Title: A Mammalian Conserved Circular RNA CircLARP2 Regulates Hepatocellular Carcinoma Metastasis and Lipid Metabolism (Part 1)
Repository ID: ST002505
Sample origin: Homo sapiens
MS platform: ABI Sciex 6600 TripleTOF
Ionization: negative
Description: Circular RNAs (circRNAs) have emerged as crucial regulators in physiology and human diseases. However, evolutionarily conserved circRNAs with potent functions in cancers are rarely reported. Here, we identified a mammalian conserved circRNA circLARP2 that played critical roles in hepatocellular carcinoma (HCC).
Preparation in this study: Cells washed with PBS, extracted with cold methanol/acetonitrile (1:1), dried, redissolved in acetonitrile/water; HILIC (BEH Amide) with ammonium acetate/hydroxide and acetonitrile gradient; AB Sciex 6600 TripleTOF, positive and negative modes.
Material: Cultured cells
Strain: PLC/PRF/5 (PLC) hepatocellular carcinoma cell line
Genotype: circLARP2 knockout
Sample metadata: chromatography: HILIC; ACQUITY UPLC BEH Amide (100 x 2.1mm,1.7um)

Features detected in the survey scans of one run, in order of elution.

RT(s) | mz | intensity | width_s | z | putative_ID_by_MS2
377 | 413.2234 | 1.7e6 | 8 | 1 |
397 | 915.6030 | 1.5e6 | 8 | 1 |
441 | 1370.7851 | 1.4e6 | 7 | 1 |
451 | 881.5220 | 2.4e6 | 11 | 1 | PI 38:6, C47H79O13P [M-H]-
456 | 761.5478 | 1.8e6 | 10 | 1 | C39H77N2O7P [M+HCOO]-
457 | 1354.7890 | 2.0e7 | 9 | 1 |
457 | 1422.7768 | 3.3e6 | 9 | 1 |
457 | 1355.2901 | 1.4e6 | 6 | 1 |
459 | 819.5213 | 6.5e6 | 17 | 1 |
462 | 409.3125 | 4.0e6 | 7 | 1 |
465 | 1151.7096 | 4.6e6 | 6 | 1 |
468 | 855.5120 | 2.3e6 | 9 | 1 |
468 | 1394.0752 | 1.4e6 | 7 | 1 |
469 | 719.5370 | 6.0e7 | 9 | 1 |
469 | 659.5155 | 1.3e7 | 9 | 1 |
469 | 787.5246 | 6.4e6 | 9 | 1 |
472 | 822.5321 | 5.0e6 | 8 | 1 | PC 36:6, C44H76NO8P [M+HCOO]-
473 | 881.5220 | 2.9e6 | 8 | 1 | PI 38:6, C47H79O13P [M-H]-
474 | 745.5061 | 2.8e6 | 17 | 1 | C40H75O10P [M-H]-
475 | 878.5880 | 1.5e6 | 6 | 1 | C45H84NO15-
476 | 722.5003 | 3.3e7 | 7 | 1 | PC 28:0, C36H72NO8P [M+HCOO]-
476 | 662.4790 | 4.3e6 | 7 | 1 | C35H69NO8P-
476 | 790.4881 | 3.5e6 | 7 | 1 |
476 | 858.4758 | 1.3e6 | 6 | 1 |
480 | 907.5375 | 3.2e6 | 7 | 1 |
481 | 813.5403 | 5.9e6 | 9 | 1 |
481 | 848.5476 | 5.0e6 | 11 | 1 | PC 38:7, C46H78NO8P [M+HCOO]-
482 | 745.5527 | 6.0e7 | 9 | 1 | SM 34:2;O2, C39H77N2O6P [M+HCOO]-
482 | 685.5311 | 1.1e7 | 9 | 1 |
482 | 1446.1063 | 1.4e6 | 6 | 1 |
484 | 806.5018 | 2.4e6 | 10 | - | PS 38:6, C44H74NO10P [M-H]-
484 | 1356.8045 | 1.4e6 | 7 | 1 |
485 | 807.5055 | 3.4e6 | 10 | 1 |
487 | 748.5158 | 4.7e7 | 10 | 1 |
488 | 688.4946 | 5.2e6 | 10 | 1 |
488 | 816.5038 | 4.0e6 | 10 | 1 |
488 | 884.4912 | 1.3e6 | 10 | 1 |
491 | 832.5165 | 4.0e6 | 10 | - |
492 | 857.5213 | 3.4e7 | 6 | 1 |
492 | 833.5213 | 1.4e7 | 10 | 1 |
492 | 798.5320 | 4.2e6 | 7 | 1 | PC 34:4, C42H76NO8P [M+HCOO]-
492 | 925.5091 | 2.8e6 | 6 | 1 |
497 | 774.5317 | 3.4e7 | 18 | 1 | PC 32:2, C40H76NO8P [M+HCOO]-
497 | 732.4849 | 5.2e6 | 19 | 1 | PS 32:1, C38H72NO10P [M-H]-
497 | 714.5105 | 3.6e6 | 18 | 1 | C39H74NO8P [M-H]-
497 | 772.5210 | 1.3e6 | 17 | 1 |
498 | 883.5372 | 7.8e7 | 9 | 1 |
498 | 771.5209 | 1.7e6 | 25 | - |
499 | 951.5248 | 4.6e6 | 10 | 1 | C48H81NaO15P-
500 | 721.5528 | 3.3e6 | 9 | 1 | SM 32:0;O2, C37H77N2O6P [M+HCOO]-
501 | 760.4942 | 6.2e6 | 7 | 1 |
502 | 716.5360 | 2.1e6 | 7 | 1 |
502 | 736.5170 | 1.6e6 | 8 | 1 | PC 29:0, C37H74NO8P [M+HCOO]-
502 | 909.5535 | 1.2e6 | 7 | 1 | PI 40:6, C49H83O13P [M-H]-
504 | 782.5004 | 1.5e6 | 10 | 1 | PS 36:4, C42H74NO10P [M-H]-
505 | 842.5195 | 2.4e6 | 18 | 1 |
508 | 660.4635 | 1.3e6 | 9 | 1 |
509 | 808.5160 | 2.0e6 | 12 | 1 | PS 38:5, C44H76NO10P [M-H]-
509 | 845.5216 | 1.4e6 | 8 | 1 | PI 35:3, C44H79O13P [M-H]-
511 | 733.5528 | 4.9e7 | 7 | 1 |
511 | 673.5311 | 1.0e7 | 7 | 1 |
511 | 836.5474 | 2.1e6 | 7 | 1 |
512 | 869.5300 | 1.3e6 | 11 | 1 |
513 | 758.5005 | 2.8e6 | 21 | 1 | PS 34:2, C40H74NO10P [M-H]-
513 | 742.5509 | 1.5e6 | 8 | 1 | C41H76NO10-
514 | 800.5476 | 1.2e7 | 24 | 1 | PC 34:3, C42H78NO8P [M+HCOO]-
516 | 736.5174 | 1.1e7 | 7 | 1 | PC 29:0, C37H74NO8P [M+HCOO]-
516 | 871.5373 | 3.2e6 | 10 | 1 | PI 37:4, C46H81O13P [M-H]-
517 | 686.4790 | 5.5e6 | 8 | 1 |
517 | 1271.7520 | 5.4e6 | 7 | 1 |
517 | 786.5098 | 3.7e6 | 7 | 1 |
517 | 1225.7462 | 1.3e6 | 12 | 1 |
518 | 824.5478 | 1.8e7 | 7 | 1 | PC 36:5, C44H78NO8P [M+HCOO]-
518 | 862.5635 | 1.3e6 | 8 | 1 |
519 | 892.5353 | 1.5e6 | 7 | 1 |
522 | 859.5371 | 1.0e7 | 9 | 1 |
522 | 736.4912 | 4.6e6 | 6 | 1 |
522 | 784.5162 | 1.3e6 | 26 | 1 | PS 36:3, C42H76NO10P [M-H]-
523 | 708.5211 | 1.9e6 | 8 | 1 | C37H75NO9P-
525 | 850.5634 | 8.3e6 | 9 | 1 | PC 38:6, C46H80NO8P [M+HCOO]-
526 | 762.5323 | 2.4e7 | 8 | 1 |
526 | 702.5106 | 2.5e6 | 9 | 1 | C38H73NO8P-
526 | 830.5208 | 1.9e6 | 10 | 1 |
527 | 763.5649 | 6.0e6 | 7 | 1 |
527 | 703.5430 | 1.3e6 | 7 | 1 |
528 | 847.5373 | 2.9e6 | 10 | 1 | PI 35:2, C44H81O13P [M-H]-
528 | 909.5537 | 1.5e6 | 10 | 1 | PI 40:6, C49H83O13P [M-H]-
529 | 871.5373 | 6.2e6 | 7 | 1 |
530 | 812.5485 | 1.6e6 | 7 | 1 |
532 | 1109.6992 | 6.5e6 | 7 | 1 | C55H101N2O20-
532 | 1063.6937 | 3.9e6 | 8 | 1 |
532 | 886.5565 | 3.9e6 | 15 | - |
532 | 1382.8207 | 2.5e6 | 7 | 1 |
532 | 897.5531 | 2.1e6 | 9 | 1 |
533 | 712.4950 | 3.7e6 | 8 | 1 | PE 34:3, C39H72NO8P [M-H]-
533 | 734.5361 | 1.5e6 | 16 | 1 |
534 | 747.5216 | 3.9e6 | 15 | - |
534 | 728.5263 | 1.3e6 | 14 | 1 | C40H76NO8P [M-H]-
534 | 856.5359 | 1.3e6 | 12 | 1 |
535 | 788.5478 | 1.4e7 | 14 | 1 | PC 33:2, C41H78NO8P [M+HCOO]-
535 | 826.5634 | 6.6e6 | 17 | 1 |
535 | 746.5013 | 1.5e6 | 13 | - |
535 | 869.5597 | 1.3e6 | 7 | 1 | C47H82O12P-
536 | 922.6142 | 1.9e6 | 6 | 1 |
537 | 1068.6723 | 1.9e7 | 7 | 1 | C53H98NO20-
537 | 1022.6668 | 3.8e6 | 7 | 1 |
537 | 1136.6601 | 2.4e6 | 6 | 1 |
538 | 736.4949 | 1.0e7 | 7 | 1 |
539 | 838.5635 | 1.5e6 | 11 | 1 | PC 37:5, C45H80NO8P [M+HCOO]-
541 | 730.5510 | 2.2e6 | 6 | 1 | C40H76NO10-
544 | 859.5369 | 1.7e7 | 7 | 1 | PI 36:3, C45H81O13P [M-H]-
545 | 909.5531 | 1.1e7 | 7 | 1 | PI 40:6, C49H83O13P [M-H]-
545 | 762.5087 | 1.1e7 | 14 | 1 |
545 | 918.5510 | 2.8e6 | 6 | 1 |
546 | 850.5632 | 6.8e7 | 7 | 1 | PC 38:6, C46H80NO8P [M+HCOO]-
546 | 790.5428 | 4.7e6 | 6 | 1 |
548 | 1553.1319 | 4.4e6 | 6 | 1 |
548 | 808.5524 | 3.8e6 | 8 | 1 |
549 | 815.5565 | 6.1e6 | 10 | 1 |
549 | 1518.1265 | 1.3e6 | 8 | 1 |
550 | 1450.1374 | 2.3e7 | 7 | 1 |
550 | 747.9522 | 1.3e6 | 7 | 1 |
551 | 747.5686 | 3.7e8 | 8 | 1 |
551 | 687.5468 | 7.2e7 | 8 | 1 |
551 | 773.5364 | 2.9e7 | 9 | - | C42H79O10P [M-H]-
551 | 1450.6383 | 2.2e6 | 5 | 1 |
551 | 885.5527 | 5.5e7 | 8 | 1 |
551 | 847.5371 | 3.5e6 | 7 | 1 | PI 35:2, C44H81O13P [M-H]-
552 | 1579.1488 | 1.5e6 | 8 | 1 |
553 | 876.5792 | 1.8e7 | 9 | 1 | PC 40:7, C48H82NO8P [M+HCOO]-
553 | 1453.0971 | 7.9e6 | 6 | 1 |
553 | 738.5109 | 5.4e6 | 7 | 1 | PE 36:4, C41H74NO8P [M-H]-
554 | 750.5317 | 9.2e7 | 8 | 1 | PC 30:0, C38H76NO8P [M+HCOO]-
554 | 906.6191 | 2.1e7 | 7 | 1 | C47H88NO15-
554 | 690.5104 | 1.1e7 | 8 | 1 | C37H74NO8P [M-H]-
554 | 873.5529 | 9.8e6 | 5 | 1 | PI 37:3, C46H83O13P [M-H]-
554 | 860.6133 | 9.1e6 | 7 | 1 |
554 | 799.5525 | 8.3e6 | 7 | - | PG 38:3, C44H81O10P [M-H]-
554 | 700.4953 | 6.3e6 | 6 | 1 | PE 33:2, C38H72NO8P [M-H]-
554 | 744.5006 | 1.7e6 | 7 | 1 | C43H72NO7P [M-H]-
554 | 720.4993 | 1.4e6 | 5 | 1 | C41H72NO7P [M-H]-
554 | 1609.1886 | 1.3e6 | 7 | 1 |
555 | 835.5364 | 5.6e7 | 6 | 1 |
555 | 834.5319 | 3.9e7 | 6 | - |
555 | 1457.0643 | 1.6e6 | 7 | 1 |
556 | 818.5200 | 2.4e6 | 6 | 1 |
557 | 1482.0764 | 2.1e6 | 6 | 1 |
557 | 1479.1161 | 1.5e6 | 8 | 1 |
557 | 820.5735 | 1.3e6 | 8 | 1 |
559 | 814.5645 | 1.9e6 | 11 | - | PC 35:3, C43H80NO8P [M+HCOO]-
560 | 810.5681 | 5.2e6 | 8 | 1 |
560 | 844.5349 | 2.8e6 | 12 | 1 |
561 | 861.5527 | 2.6e7 | 13 | 1 | PI 36:2, C45H83O13P [M-H]-
561 | 776.1414 | 1.7e6 | 9 | 1 |
561 | 1593.1005 | 1.4e6 | 7 | 1 |
561 | 760.5589 | 1.3e6 | 8 | 1 |
561 | 713.5640 | 1.2e6 | 7 | - |
562 | 776.5474 | 4.4e8 | 10 | 1 |
562 | 716.5261 | 4.2e7 | 8 | 1 |
562 | 1508.0949 | 1.6e7 | 7 | 1 |
562 | 773.5843 | 8.4e6 | 8 | 1 | SM 36:2;O2, C41H81N2O6P [M+HCOO]-
563 | 885.5527 | 1.1e8 | 7 | 1 |
563 | 1617.1000 | 4.6e6 | 7 | 1 |
563 | 776.9301 | 1.4e6 | 8 | 1 |
565 | 836.5841 | 2.7e6 | 7 | 1 | C46H82NO7P [M+HCOO]-
565 | 1558.1111 | 1.8e6 | 8 | 1 |
565 | 732.4994 | 1.6e6 | 8 | 1 |
566 | 911.5691 | 3.8e6 | 7 | 1 | PI 40:5, C49H85O13P [M-H]-
566 | 554.4808 | 2.2e6 | 7 | 1 | C33H64NO5-
567 | 826.5632 | 4.3e7 | 8 | 1 |
567 | 762.5107 | 2.8e7 | 7 | 1 |
567 | 766.5440 | 3.1e6 | 7 | 1 | C43H77NO8P-
567 | 1494.0591 | 1.4e6 | 7 | 1 |
569 | 1534.1112 | 6.0e6 | 13 | 1 |
569 | 1584.1265 | 1.8e6 | 8 | 1 |
570 | 802.5633 | 2.2e8 | 17 | 1 | PC 34:2, C42H80NO8P [M+HCOO]-
570 | 760.5162 | 2.2e7 | 11 | 1 | PS 34:1, C40H76NO10P [M-H]-
570 | 1560.1256 | 4.7e6 | 8 | 1 |
571 | 852.5789 | 2.9e7 | 10 | 1 | PC 38:5, C46H82NO8P [M+HCOO]-
571 | 742.5422 | 1.8e7 | 17 | 1 |
571 | 792.5613 | 1.7e6 | 7 | 1 | C45H79NO8P-
571 | 1520.0773 | 1.5e6 | 9 | 1 |
571 | 1610.1424 | 1.4e6 | 8 | 1 |
573 | 788.5263 | 3.6e7 | 8 | 1 | PE 40:7, C45H76NO8P [M-H]-
573 | 720.5001 | 2.6e7 | 8 | 1 | C41H71NO7P-
573 | 1546.0915 | 1.2e6 | 10 | 1 |
574 | 747.5207 | 1.1e7 | 10 | 1 | PG 34:1, C40H77O10P [M-H]-
574 | 786.5319 | 7.9e6 | 20 | 1 | PS 36:2, C42H78NO10P [M-H]-
574 | 662.4790 | 1.4e6 | 7 | 1 | PE 30:0, C35H70NO8P [M-H]-
575 | 878.5948 | 5.5e6 | 9 | 1 | PC 40:6, C48H84NO8P [M+HCOO]-
575 | 810.5318 | 2.9e6 | 9 | 1 |
576 | 834.5686 | 4.6e7 | 7 | 1 |
576 | 764.5484 | 1.4e7 | 8 | 1 | PC 31:0, C39H78NO8P [M+HCOO]-
576 | 774.5449 | 3.9e6 | 7 | 1 | C45H77NO7P-
576 | 580.4966 | 3.9e6 | 7 | 1 | C35H66NO5-
576 | 1592.1315 | 1.8e6 | 7 | 1 |
577 | 746.5159 | 6.7e6 | 9 | - |
577 | 704.5259 | 1.5e6 | 8 | 1 | C38H76NO8P [M-H]-
578 | 836.5436 | 5.1e6 | 11 | 1 |
578 | 773.5371 | 1.3e6 | 12 | - |
579 | 749.5841 | 5.4e7 | 8 | 1 | SM 34:0;O2, C39H81N2O6P [M+HCOO]-
579 | 689.5625 | 9.0e6 | 8 | 1 | C38H78N2O6P-
579 | 873.5530 | 5.9e6 | 7 | 1 | PI 37:3, C46H83O13P [M-H]-
579 | 1507.1497 | 2.0e6 | 7 | 1 |
579 | 870.5508 | 1.9e6 | 19 | 1 |
579 | 1502.1309 | 1.5e6 | 5 | 1 |
580 | 744.5667 | 3.1e7 | 7 | 1 | C41H78NO10-
580 | 698.5601 | 8.3e6 | 8 | 1 |
581 | 860.5841 | 1.8e7 | 9 | 1 |
581 | 908.6352 | 1.9e6 | 7 | 1 | C47H90NO15-
582 | 1586.1431 | 1.7e6 | 9 | 1 |
583 | 864.5784 | 1.5e6 | 6 | 1 |
584 | 828.5791 | 7.8e7 | 9 | 1 |
584 | 688.4948 | 4.5e7 | 8 | 1 |
584 | 768.5578 | 5.6e6 | 10 | 1 | C43H80NO8P [M-H]-
584 | 814.5646 | 2.1e6 | 8 | 1 | PC 35:3, C43H80NO8P [M+HCOO]-
584 | 708.5002 | 1.4e6 | 7 | 1 | C40H72NO7P [M-H]-
585 | 861.5520 | 1.4e7 | 7 | 1 | PI 36:2, C45H83O13P [M-H]-
587 | 738.5108 | 6.3e7 | 7 | 1 |
588 | 734.5373 | 2.9e7 | 8 | 1 | C39H77NO9P-
588 | 674.5156 | 3.5e6 | 8 | 1 |
589 | 836.5840 | 4.0e7 | 8 | 1 |
589 | 761.5853 | 7.7e6 | 7 | 1 |
589 | 840.5790 | 1.9e6 | 10 | 1 | C46H83NO10P-
589 | 701.5629 | 1.3e6 | 7 | 1 |
590 | 714.5107 | 5.3e7 | 9 | 1 |
590 | 887.5688 | 1.9e7 | 11 | 1 | PI 38:3, C47H85O13P [M-H]-
590 | 911.5686 | 2.6e6 | 7 | 1 | PI 40:5, C49H85O13P [M-H]-
590 | 704.5259 | 1.8e6 | 9 | 1 | C38H76NO8P [M-H]-
591 | 878.5950 | 4.4e6 | 11 | 1 | PC 40:6, C48H84NO8P [M+HCOO]-
592 | 862.5996 | 2.0e7 | 7 | 1 | C48H84NO7P [M+HCOO]-
593 | 764.5250 | 7.1e7 | 8 | 1 |
593 | 1175.7806 | 2.2e6 | 7 | 1 |
593 | 832.5130 | 1.3e6 | 7 | 1 |
594 | 853.5826 | 2.9e6 | 9 | - |
595 | 904.6118 | 1.9e6 | 7 | 1 | PC 42:7, C50H86NO8P [M+HCOO]-
596 | 760.5527 | 3.4e7 | 8 | 1 |
596 | 700.5317 | 3.4e6 | 16 | 1 | C39H76NO7P [M-H]-
596 | 750.5472 | 1.9e6 | 7 | 1 |
597 | 810.5685 | 2.9e7 | 7 | 1 |
597 | 676.5312 | 2.6e6 | 8 | 1 | C37H75NO7P-
597 | 899.5675 | 1.4e6 | 7 | 1 | PI 39:4, C48H85O13P [M-H]-
598 | 790.5637 | 1.1e8 | 9 | 1 |
598 | 736.5529 | 2.1e7 | 8 | 1 | C39H79NO9P-
598 | 730.5425 | 9.2e6 | 8 | 1 |
599 | 1492.0799 | 5.1e6 | 6 | 1 |
599 | 1462.0607 | 1.3e6 | 9 | 1 |
600 | 746.5160 | 2.7e8 | 8 | 1 |
600 | 1494.0322 | 5.3e6 | 6 | 1 |
600 | 814.5040 | 2.4e6 | 9 | 1 |
603 | 776.5272 | 3.0e6 | 5 | 1 |
603 | 1518.0972 | 2.0e6 | 7 | 1 |
603 | 1520.0576 | 1.6e6 | 6 | 1 |
604 | 772.5315 | 8.0e7 | 8 | 1 | C45H75NO7P-
604 | 854.5948 | 1.0e7 | 15 | - | PC 38:4, C46H84NO8P [M+HCOO]-
604 | 568.4968 | 4.5e6 | 6 | 1 |
604 | 696.4997 | 1.8e6 | 8 | 1 |
605 | 816.5790 | 5.4e7 | 9 | 1 | PC 35:2, C43H82NO8P [M+HCOO]-
605 | 740.5268 | 2.4e7 | 10 | 1 |
605 | 756.5576 | 4.2e6 | 9 | 1 | C42H79NO8P-
605 | 812.5475 | 3.5e6 | 11 | 1 |
608 | 762.5682 | 8.3e7 | 10 | 1 |
608 | 702.5466 | 8.7e6 | 9 | 1 | C39H77NO7P-
608 | 855.5980 | 5.4e6 | 15 | 1 |
608 | 746.5807 | 2.0e6 | 5 | 1 |
609 | 901.5851 | 1.6e6 | 9 | 1 | PI 39:3, C48H87O13P [M-H]-
609 | 734.5128 | 1.2e6 | 7 | 1 |
609 | 812.5842 | 3.5e7 | 8 | 1 | C44H82NO7P [M+HCOO]-
609 | 752.5631 | 2.4e6 | 8 | 1 |
611 | 764.5263 | 2.3e7 | 8 | 1 | PE 38:5, C43H76NO8P [M-H]-
611 | 786.5684 | 1.4e7 | 9 | 1 | C42H80NO7P [M+HCOO]-
611 | 752.5266 | 1.8e6 | 8 | 1 | C42H76NO8P [M-H]-
611 | 726.5472 | 1.3e6 | 9 | 1 | C41H78NO7P [M-H]-
612 | 913.5848 | 3.7e6 | 9 | 1 | PI 40:4, C49H87O13P [M-H]-
612 | 848.5839 | 1.9e6 | 8 | 1 |
613 | 838.5996 | 2.8e7 | 8 | 1 | C46H84NO7P [M+HCOO]-
613 | 646.4839 | 1.6e6 | 7 | 1 | C35H69NO7P-
614 | 887.5687 | 8.2e7 | 7 | 1 |
614 | 955.5568 | 1.6e6 | 7 | 1 | C48H85NaO15P-
615 | 864.6151 | 5.2e6 | 8 | 1 | C48H86NO7P [M+HCOO]-
618 | 878.5949 | 1.8e7 | 7 | 1 | C49H85NO10P-
619 | 828.5792 | 1.9e7 | 8 | 1 |
619 | 875.5687 | 8.5e6 | 7 | 1 | PI 37:2, C46H85O13P [M-H]-
619 | 672.5001 | 3.1e7 | 8 | 1 |
619 | 702.5108 | 1.1e7 | 8 | 1 |
619 | 904.6112 | 3.8e6 | 8 | 1 |
619 | 790.5027 | 2.6e6 | 8 | 1 | C42H74NNaO9P-
619 | 790.5436 | 2.0e6 | 7 | 1 | C45H78NO8P [M-H]-
619 | 768.5554 | 1.4e6 | 11 | 1 | C43H79NO8P-
619 | 1440.0846 | 1.3e6 | 6 | 1 |
620 | 722.5159 | 1.9e8 | 8 | 1 | C41H73NO7P-
620 | 1446.0368 | 3.4e6 | 6 | 1 |
620 | 750.5686 | 3.2e6 | 8 | 1 |
620 | 862.6001 | 2.6e6 | 9 | 1 | C48H84NO7P [M+HCOO]-
620 | 824.5841 | 1.3e6 | 8 | 1 | C45H82NO7P [M+HCOO]-
621 | 788.5838 | 2.0e7 | 19 | 1 |
621 | 728.5623 | 1.8e6 | 19 | 1 | C41H80NO7P [M-H]-
622 | 766.5419 | 5.1e6 | 11 | 1 |
622 | 1472.0519 | 2.7e6 | 6 | 1 |
623 | 760.5286 | 8.3e6 | 8 | 1 | C44H76NO7P [M-H]-
623 | 752.5259 | 5.7e6 | 7 | 1 | PE 37:4, C42H76NO8P [M-H]-
623 | 880.6081 | 5.5e6 | 12 | 1 | PC 40:5, C48H86NO8P [M+HCOO]-
623 | 837.5876 | 1.9e6 | 10 | - |
623 | 850.6002 | 1.7e6 | 8 | 1 |
624 | 748.5308 | 9.6e7 | 8 | 1 | C43H75NO7P-
624 | 698.5158 | 1.0e7 | 9 | 1 | C39H73NO7P-
624 | 1456.0801 | 1.5e6 | 5 | 1 |
625 | 728.5269 | 1.0e7 | 8 | 1 |
625 | 814.5986 | 5.0e6 | 7 | 1 |
625 | 1482.0944 | 2.6e6 | 6 | 1 |
626 | 778.5636 | 1.1e8 | 8 | 1 |
626 | 863.5680 | 1.1e7 | 8 | 1 | PI 36:1, C45H85O13P [M-H]-
626 | 718.5423 | 1.0e7 | 7 | 1 | C39H77NO8P-
626 | 715.5788 | 5.2e6 | 7 | 1 | C40H81N2O6P [M-H]-
626 | 1512.1239 | 1.6e6 | 6 | 1 |
627 | 775.6003 | 3.6e7 | 7 | 1 | SM 36:1;O2, C41H83N2O6P [M+HCOO]-
627 | 774.5441 | 7.1e6 | 8 | 1 |
627 | 1508.1118 | 2.2e6 | 7 | 1 |
628 | 1538.1410 | 5.9e6 | 6 | 1 |
628 | 842.5952 | 4.1e6 | 8 | 1 |
628 | 901.5834 | 3.1e6 | 6 | 1 | PI 39:3, C48H87O13P [M-H]-
628 | 1535.1799 | 2.5e6 | 7 | 1 |
628 | 934.6519 | 2.1e6 | 7 | 1 |
628 | 906.6268 | 2.0e6 | 8 | 1 | PC 42:6, C50H88NO8P [M+HCOO]-
630 | 872.5678 | 3.1e6 | 11 | 1 |
632 | 805.1850 | 1.4e6 | 4 | - |
633 | 804.5791 | 1.1e9 | 9 | 1 |
633 | 744.5577 | 8.6e7 | 9 | 1 |
633 | 1564.1582 | 8.2e7 | 8 | 1 |
633 | 804.9909 | 4.4e6 | 10 | - |
633 | 750.5702 | 1.9e6 | 9 | 1 |
633 | 864.6158 | 1.7e6 | 8 | - |
633 | 836.6078 | 1.3e6 | 7 | 1 |
634 | 805.1471 | 1.7e6 | 8 | - |
634 | 805.9837 | 1.6e6 | 10 | - |
635 | 805.0229 | 2.1e6 | 10 | - |
637 | 1590.1740 | 3.0e7 | 8 | 1 |
637 | 760.5320 | 6.4e6 | 7 | 1 | C44H76NO7P [M-H]-
637 | 854.5940 | 8.7e6 | 8 | 1 | PC 38:4, C46H84NO8P [M+HCOO]-
637 | 1550.1228 | 3.3e6 | 6 | 1 |
637 | 830.1386 | 1.4e6 | 7 | 1 |
637 | 801.6181 | 1.2e6 | 6 | - | SM 38:2;O2, C43H85N2O6P [M+HCOO]-
639 | 830.5948 | 4.9e8 | 9 | 1 | PC 36:2, C44H84NO8P [M+HCOO]-
639 | 790.5423 | 6.6e7 | 7 | 1 | C45H78NO8P [M-H]-
639 | 770.5733 | 3.3e7 | 9 | 1 |
639 | 788.5480 | 2.4e7 | 12 | 1 |
639 | 1616.1892 | 1.6e7 | 7 | 1 |
639 | 880.6113 | 5.4e6 | 7 | 1 |
639 | 814.5994 | 4.7e6 | 16 | 1 |
639 | 1576.1390 | 4.0e6 | 7 | 1 |
639 | 831.0312 | 2.1e6 | 10 | - |
639 | 1574.1433 | 1.4e6 | 8 | 1 |
640 | 816.5589 | 2.9e6 | 6 | 1 | PE 42:7, C47H80NO8P [M-H]-
640 | 710.5158 | 2.2e6 | 7 | 1 |
640 | 830.1641 | 1.8e6 | 7 | 1 |
641 | 740.5264 | 5.8e6 | 8 | 1 | PE 36:3, C41H76NO8P [M-H]-
641 | 915.6006 | 1.8e6 | 15 | 1 | PI 40:3, C49H89O13P [M-H]-
642 | 838.6230 | 4.4e6 | 6 | 1 |
643 | 582.5123 | 5.2e7 | 7 | 1 | C35H68NO5-
643 | 536.5065 | 9.5e6 | 7 | 1 |
643 | 776.5847 | 9.3e6 | 9 | 1 |
643 | 898.5835 | 2.7e6 | 12 | 1 |
643 | 863.5658 | 1.5e6 | 6 | 1 | PI 36:1, C45H85O13P [M-H]-
643 | 1368.1078 | 1.2e6 | 7 | 1 |
645 | 774.5466 | 1.3e7 | 8 | 1 |
645 | 736.5314 | 6.0e6 | 8 | 1 |
645 | 802.6028 | 2.7e6 | 9 | 1 |
646 | 766.5419 | 1.1e7 | 8 | 1 |
647 | 748.5312 | 3.2e7 | 8 | 1 | C43H76NO7P [M-H]-
647 | 862.5997 | 1.5e7 | 7 | 1 | C48H84NO7P [M+HCOO]-
647 | 762.5426 | 2.5e6 | 8 | 1 |
648 | 792.5798 | 2.2e7 | 9 | 1 | PC 33:0, C41H82NO8P [M+HCOO]-
648 | 690.5104 | 4.7e6 | 7 | 1 | PE 32:0, C37H74NO8P [M-H]-
648 | 800.5599 | 2.6e6 | 7 | 1 | C47H79NO7P-
648 | 732.5577 | 2.1e6 | 9 | 1 |
649 | 796.5888 | 1.3e6 | 11 | 1 | C45H84NO8P [M-H]-
650 | 889.5841 | 3.1e7 | 8 | 1 |
650 | 812.5841 | 7.2e6 | 8 | 1 | C44H82NO7P [M+HCOO]-
651 | 856.6101 | 2.2e7 | 11 | 1 | PC 38:3, C46H86NO8P [M+HCOO]-
651 | 754.5412 | 1.8e6 | 10 | 1 | PE 37:3, C42H78NO8P [M-H]-
652 | 724.5312 | 1.4e7 | 8 | 1 |
652 | 814.5624 | 1.6e6 | 16 | 1 | C44H81NO10P-
653 | 838.5985 | 3.3e6 | 12 | 1 | C46H84NO7P [M+HCOO]-
653 | 608.5281 | 1.8e6 | 7 | 1 | C37H70NO5-
653 | 1476.1054 | 1.3e6 | 6 | 1 |
654 | 772.5977 | 3.8e6 | 6 | 1 |
654 | 784.5135 | 3.5e6 | 7 | 1 |
654 | 1502.1221 | 2.1e6 | 8 | 1 |
654 | 1490.1218 | 1.7e6 | 7 | 1 |
655 | 716.5263 | 2.3e8 | 8 | 1 |
655 | 686.5156 | 7.0e6 | 8 | 1 | C38H74NO7P [M-H]-
655 | 1434.0589 | 4.8e6 | 6 | 1 | C78H151N2O16P2-
655 | 777.6189 | 2.1e6 | 7 | 1 |
657 | 736.5319 | 4.9e6 | 8 | 1 |
657 | 1484.0752 | 4.0e6 | 6 | 1 |
657 | 1460.0755 | 3.4e6 | 7 | 1 |
657 | 1528.1379 | 1.3e6 | 13 | 1 |
658 | 766.5418 | 1.9e8 | 8 | 1 |
658 | 1534.0881 | 2.4e6 | 6 | 1 |
658 | 834.5291 | 2.0e6 | 8 | 1 |
